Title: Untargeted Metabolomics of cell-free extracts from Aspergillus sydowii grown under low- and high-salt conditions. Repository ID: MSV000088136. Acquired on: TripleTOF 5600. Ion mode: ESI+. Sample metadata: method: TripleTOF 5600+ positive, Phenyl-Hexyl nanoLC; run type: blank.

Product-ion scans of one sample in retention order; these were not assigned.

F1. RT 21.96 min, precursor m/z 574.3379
strong (>30%): 149.0230 205.0836
medium (5-30%): 279.1584
weak (<5%): 539.0593

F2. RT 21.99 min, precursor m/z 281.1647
strong (>30%): 149.0217 150.0260 151.0278
medium (5-30%): 206.0922 207.0924 223.0638 244.8861 263.2364 265.0204
weak (<5%): 205.0856 212.8585 248.9823

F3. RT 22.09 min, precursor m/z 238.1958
strong (>30%): 115.0931 197.1729 218.1414 220.1586 238.1983
medium (5-30%): 57.0712 73.0483 194.1970 215.1834 222.0854
weak (<5%): 137.1329 196.9733 196.9888 197.0251

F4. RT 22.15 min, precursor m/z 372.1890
strong (>30%): 267.9995 356.0707
medium (5-30%): 73.0478 266.9990

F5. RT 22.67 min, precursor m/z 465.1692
strong (>30%): 424.1452 442.1559
medium (5-30%): 344.0099 383.1190 385.2878
weak (<5%): 260.1059 432.0837

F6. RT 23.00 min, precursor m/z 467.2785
strong (>30%): 133.0496 231.1194 385.1175 413.8069 426.1423 444.1525 467.2776
medium (5-30%): 149.0458 293.1747 313.0056 381.1208 383.0999 403.1215 425.2343

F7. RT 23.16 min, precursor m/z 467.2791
strong (>30%): 133.0497 231.1196 385.1146 413.8035 425.2406 426.1391 467.2801
medium (5-30%): 149.0434 157.1013 286.9974 293.1743 299.0028 403.1289 444.1515

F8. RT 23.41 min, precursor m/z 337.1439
strong (>30%): 116.0525 172.1140 204.0825 254.8750 300.8773
medium (5-30%): 103.0745 148.0253 209.0674 225.0503 258.8570 296.1503 318.8780 319.2019 321.1846

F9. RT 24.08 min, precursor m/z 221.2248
strong (>30%): 165.0908 175.1474 193.1583
medium (5-30%): 57.0722 109.1010 111.0799 121.0652 133.0995 137.0937 151.0735 153.0907 161.0950 203.1414 206.1621

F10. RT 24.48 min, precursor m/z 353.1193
strong (>30%): 116.0538 172.1150 204.0870
medium (5-30%): 148.0249

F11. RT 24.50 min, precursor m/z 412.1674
strong (>30%): 60.0576
medium (5-30%): 172.1158 313.1670 330.1765 394.1260
weak (<5%): 336.1665 371.1623

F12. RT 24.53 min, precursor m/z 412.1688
strong (>30%): 60.0577
medium (5-30%): 172.1125 204.0819 297.2291 313.1695 357.8194 371.1576
weak (<5%): 313.1977 354.2273 377.3041

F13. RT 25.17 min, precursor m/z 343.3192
strong (>30%): 267.2682 285.2760
medium (5-30%): 57.0735 59.0531 71.0859 95.0861 123.1148 137.1316 267.2988
weak (<5%): 83.0855 111.1189 175.0098

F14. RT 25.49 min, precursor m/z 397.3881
strong (>30%): 60.0575 315.1600
medium (5-30%): 160.9915 172.9976 175.0079 189.0214 201.0278 211.0726 321.3199 338.3370 338.3548 356.1816 356.2053 379.3187

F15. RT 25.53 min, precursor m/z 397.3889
strong (>30%): 60.0576 315.1647 338.3423
medium (5-30%): 149.1296 304.3054 333.1721 339.3469 356.1747
weak (<5%): 175.0039 211.1052 233.2256

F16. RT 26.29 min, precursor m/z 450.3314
strong (>30%): 60.0577 414.7993
medium (5-30%): 327.9727 343.0172 344.0238 345.0049 345.9951 346.0215 351.1286 368.7862 391.2182 409.7817 413.8028 414.8225

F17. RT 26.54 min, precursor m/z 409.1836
strong (>30%): 172.1135
medium (5-30%): 116.0521 156.1380 204.0851 409.1880

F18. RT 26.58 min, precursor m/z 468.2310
strong (>30%): 60.0573 172.1138 283.1776 413.7967 414.8095
medium (5-30%): 116.0509 133.0423 328.2053 341.2018 386.1045 409.1980 413.8177 426.2427 427.1463

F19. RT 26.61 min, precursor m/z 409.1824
strong (>30%): 172.1145
medium (5-30%): 116.0524 204.0864

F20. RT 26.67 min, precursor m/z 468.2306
strong (>30%): 60.0578 172.1185 283.1793 413.8078 414.7955
medium (5-30%): 89.0625 134.0557 204.0853 233.7843 345.1974 410.1432 414.8239 432.8138 445.1641

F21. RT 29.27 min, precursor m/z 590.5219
strong (>30%): 60.0577 149.0574 167.0695 419.3546
medium (5-30%): 107.0477 121.0691 163.1085
